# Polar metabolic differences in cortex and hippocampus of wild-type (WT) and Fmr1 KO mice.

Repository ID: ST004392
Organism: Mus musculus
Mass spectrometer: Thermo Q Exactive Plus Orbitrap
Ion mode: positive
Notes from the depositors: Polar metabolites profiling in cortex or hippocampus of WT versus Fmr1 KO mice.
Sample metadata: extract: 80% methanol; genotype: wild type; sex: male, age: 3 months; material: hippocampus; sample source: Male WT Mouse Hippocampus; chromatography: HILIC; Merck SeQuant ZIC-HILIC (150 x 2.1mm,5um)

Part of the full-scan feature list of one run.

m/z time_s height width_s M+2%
227.043 364 1.5e5 10 -
179.048 364 1.2e5 34 -
138.066 364 9.8e4 11 -
115.087 364 9.7e4 29 -
367.143 365 5.8e5 24 -
156.065 365 3.1e5 20 -
220.118 365 2.2e5 9 -
112.046 365 1.8e5 10 -
161.092 365 1.6e5 14 -
246.079 365 1.6e5 27 -
204.134 365 1.4e5 17 -
158.081 365 1.2e5 13 -
101.071 365 1.2e5 23 -
211.069 366 9.3e5 14 -
184.060 366 9.0e5 37 -
234.145 366 3.9e5 19 -
83.061 366 3.1e5 43 -
112.046 366 2.5e5 11 -
159.076 366 1.5e5 20 -
192.087 366 1.5e5 24 -
432.172 366 1.2e5 7 -
100.051 366 1.2e5 19 -
132.054 366 1.0e5 7 -
112.046 368 4.5e5 14 -
534.155 368 3.3e5 13 -
176.038 368 2.9e5 22 -
119.016 368 2.8e5 17 -
158.027 368 1.2e5 40 -
187.071 368 1.2e5 23 -
117.102 368 1.1e5 21 -
96.081 369 3.1e5 159 -
186.168 369 3.0e5 27 -
140.059 369 2.4e5 17 -
182.165 369 1.1e5 40 -
156.138 369 7.8e4 19 -
215.154 371 1.1e6 6 -
162.112 371 3.7e5 20 -
199.063 371 2.6e5 20 -
94.065 371 2.3e5 24 -
509.160 371 1.9e5 17 -
